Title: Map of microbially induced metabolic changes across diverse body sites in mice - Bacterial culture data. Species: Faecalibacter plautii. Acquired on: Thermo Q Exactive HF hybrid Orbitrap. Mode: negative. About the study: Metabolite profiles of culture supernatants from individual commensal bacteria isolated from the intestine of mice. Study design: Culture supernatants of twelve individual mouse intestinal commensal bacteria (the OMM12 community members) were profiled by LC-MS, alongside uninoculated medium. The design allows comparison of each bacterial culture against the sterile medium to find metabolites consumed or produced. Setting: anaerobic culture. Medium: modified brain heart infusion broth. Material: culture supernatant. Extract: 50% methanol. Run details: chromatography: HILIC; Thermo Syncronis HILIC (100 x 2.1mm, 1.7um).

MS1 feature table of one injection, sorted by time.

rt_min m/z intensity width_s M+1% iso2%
2.18 226.119 8.1e4 30 11 -
2.18 192.066 4.2e4 9 10 -
2.18 357.165 1.2e4 17 - -
2.19 190.050 2.5e4 10 14 -
2.27 117.919 6.7e4 45 - -
2.27 83.025 5.1e4 7 - -
2.27 275.102 1.3e4 20 - -
2.28 119.034 2.3e4 17 - -
2.29 146.927 1.3e4 3 - -
2.29 225.025 1.1e4 12 14 -
2.29 309.048 1.1e4 20 - -
2.31 117.019 4.0e4 5 - -
2.31 100.914 2.0e4 54 - -
2.31 452.213 1.8e4 14 30 -
2.31 181.097 1.5e4 15 10 -
2.32 451.181 8.9e4 11 25 -
2.32 273.123 8.6e4 16 16 -
2.32 467.213 6.5e4 14 27 -
2.32 325.012 2.8e4 13 10 -
2.32 310.103 2.0e4 17 16 -
2.32 226.084 2.0e4 15 12 -
2.32 483.244 1.8e4 14 23 -
2.32 171.040 1.3e4 16 - -
2.32 489.194 1.3e4 14 27 -
2.32 261.063 1.3e4 15 - -
2.32 247.069 1.1e4 17 - -
2.33 293.074 6.3e4 17 12 -
2.33 259.074 2.7e4 17 - -
2.33 332.085 2.0e4 19 16 -
2.33 473.163 1.6e4 11 26 -
2.33 341.043 1.1e4 14 - -
2.34 117.055 2.8e4 10 - -
2.34 141.019 2.2e4 9 - -
2.36 277.095 1.2e4 20 - -
2.37 146.927 1.3e4 5 - -
2.38 326.134 2.2e4 23 16 -
2.38 309.105 2.1e4 25 - -
2.39 348.116 1.1e4 24 - -
2.44 146.927 1.3e4 7 - -
2.48 343.149 6.2e4 15 17 -
2.51 251.947 1.5e4 47 - -
2.53 100.926 1.8e4 8 - -
2.55 166.054 3.0e4 67 - -
2.55 84.990 1.6e4 31 - -
2.55 146.927 1.2e4 8 - -
2.56 191.057 1.2e4 4 - -
2.66 192.066 9.4e4 18 9 -
2.66 100.926 1.5e4 3 - -
2.66 109.933 1.0e4 59 - -
2.68 88.040 7.5e4 14 - -
2.68 142.050 1.4e4 27 - -
2.70 275.069 1.5e4 13 - -
2.71 281.086 6.4e4 13 10 -
2.71 229.118 1.3e4 19 - -
2.71 295.090 1.2e4 15 - -
2.71 235.081 1.1e4 16 - -
2.72 100.926 1.9e4 10 - -
2.74 260.103 1.5e4 20 18 -
2.75 146.927 1.3e4 11 - -
2.75 271.038 1.1e4 9 - -
2.76 117.055 5.8e4 39 - -
2.77 190.017 4.4e4 12 6 -
2.77 89.008 1.6e4 5 - -
2.79 83.025 6.6e4 29 - -
2.79 112.040 1.3e4 12 - -
2.81 89.008 2.3e4 8 - -
2.82 89.040 2.6e4 8 - -
2.84 100.926 1.9e4 6 - -
2.85 105.960 8.6e4 66 - -
2.85 161.045 4.2e4 15 9 -
2.85 221.949 1.6e4 14 - -
2.86 89.040 4.4e4 4 - -
2.86 244.027 1.6e4 4 - -
2.86 325.112 1.0e4 21 - -
2.87 216.087 2.3e4 13 12 -
2.87 119.034 1.3e4 13 - -
2.89 100.926 2.0e4 8 - -
2.91 176.038 7.9e4 14 6 4
2.91 197.056 7.6e4 17 - -
2.91 89.040 6.2e4 5 - -
2.91 198.022 3.1e4 11 8 -
2.91 155.873 2.6e4 22 - -
2.91 313.048 1.9e4 11 15 -
2.91 244.027 1.6e4 10 14 -
2.91 89.019 1.2e4 3 - -
2.93 89.008 6.9e4 5 - -
2.93 184.043 1.5e4 11 - -
2.94 100.926 1.9e4 3 - -
2.94 100.914 1.4e4 6 - -
2.94 89.018 1.2e4 5 - -
2.94 89.031 1.1e4 8 - -
2.95 89.040 5.8e4 7 - -
2.96 89.040 6.3e4 3 - -
2.96 89.009 5.3e4 4 - -
2.96 116.035 4.5e4 17 6 -
2.96 89.009 1.2e4 5 - -
2.96 157.872 1.2e4 20 - -
2.98 83.025 8.2e4 9 - -
2.99 89.008 7.5e4 4 - -
3.00 89.039 7.0e4 2 - -
3.01 89.040 7.5e4 4 - -
3.01 100.926 1.9e4 4 - -
3.01 138.019 1.5e4 7 - -
3.03 188.056 5.9e4 20 - -
3.03 100.915 1.4e4 4 - -
3.03 89.028 1.2e4 4 - -
3.04 89.008 8.1e4 6 - -
3.04 89.039 1.6e4 4 - -
3.04 89.017 1.4e4 4 - -
3.05 89.008 8.0e4 3 - -
3.06 105.989 8.7e4 56 - -
3.06 83.025 8.2e4 9 - -
3.06 244.075 2.3e4 37 - -
3.06 89.031 2.1e4 4 - -
3.06 89.017 1.7e4 5 - -
3.06 100.914 1.5e4 7 - -
3.07 89.040 8.4e4 8 - -
3.07 89.017 1.4e4 4 - -
3.07 334.106 1.0e4 17 - -
3.09 100.926 1.9e4 3 - -
3.09 182.045 1.3e4 18 - -
3.10 155.939 1.2e4 99 - -
3.11 89.015 1.2e4 17 - -
3.12 89.040 3.2e4 6 - -
3.12 89.017 1.3e4 5 - -
3.14 100.926 1.6e4 3 - -
3.15 89.008 8.6e4 2 - -
3.15 117.919 4.3e4 7 - -
3.17 89.008 9.5e4 6 - -
3.17 106.041 1.4e4 28 - -
3.18 138.019 2.9e4 7 - -
3.18 160.061 2.8e4 12 - -
3.18 455.213 1.0e4 7 - -
3.19 339.116 2.7e4 9 22 -
3.19 240.977 1.5e4 32 - -
3.19 147.029 1.5e4 9 - -
3.19 183.113 1.4e4 8 - -
3.19 137.024 1.1e4 7 - -
3.21 217.011 7.0e4 11 10 -
3.21 312.119 4.6e4 6 17 -
3.21 334.100 3.1e4 6 16 -
3.21 100.926 2.9e4 5 - -
3.22 87.008 7.6e4 30 - -
3.22 169.025 5.4e4 6 - -
3.22 188.092 4.2e4 8 12 -
3.22 295.090 2.4e4 5 - -
3.22 191.007 2.1e4 5 - -
3.22 100.914 2.0e4 8 - -
3.22 144.066 1.8e4 18 - -
3.22 269.024 1.4e4 12 - -
3.22 69.009 1.3e4 5 - -
3.22 144.990 1.2e4 8 - -
3.22 143.034 1.2e4 11 - -
3.22 105.019 1.0e4 6 - -
3.23 124.001 5.0e4 5 - -
3.23 84.990 4.2e4 6 - -
3.23 196.022 4.0e4 7 10 -
3.23 172.985 3.4e4 5 - -
3.23 190.949 2.3e4 3 - -
3.23 152.961 1.9e4 36 - -
3.23 88.800 1.6e4 6 - -
3.23 89.249 1.5e4 4 - -
3.23 234.975 1.4e4 4 - -
3.23 133.014 1.4e4 7 - -
3.23 249.084 1.2e4 8 - -
3.23 80.011 1.1e4 5 - -
3.24 111.019 3.3e4 6 - -
3.24 136.051 2.2e4 5 - -
3.24 59.013 1.3e4 4 - -
3.25 89.009 7.8e4 4 - -
3.25 110.035 4.1e4 7 - -
3.25 186.954 3.6e4 13 - -
3.25 89.042 2.9e4 5 - -
3.25 400.887 1.4e4 12 - -
3.25 191.019 1.3e4 8 - -
3.26 88.800 1.3e4 3 - -
3.26 89.249 1.2e4 3 - -
3.27 144.959 9.1e4 17 - -
3.27 68.014 8.5e4 103 - -
3.27 189.949 8.1e4 32 10 -
3.27 117.919 6.5e4 27 - -
3.27 201.858 6.1e4 8 - -
3.27 214.107 5.6e4 8 - -
3.27 356.861 4.4e4 10 27 -
3.27 235.819 2.9e4 6 - -
3.27 89.018 2.9e4 8 - -
3.27 297.732 2.6e4 6 - -
3.27 198.863 2.3e4 10 - -
3.27 295.735 2.1e4 8 - -
3.27 128.928 2.1e4 13 - -
3.27 251.921 1.9e4 22 - -
3.27 280.079 1.9e4 7 - -
3.27 146.927 1.8e4 8 - -
3.27 115.943 1.7e4 12 - -
3.27 288.874 1.6e4 5 - -
3.27 349.789 1.5e4 10 - -
3.27 202.856 1.4e4 10 - -
3.27 245.848 1.4e4 6 - -
3.27 232.824 1.4e4 7 - -
3.27 199.850 1.3e4 9 - -
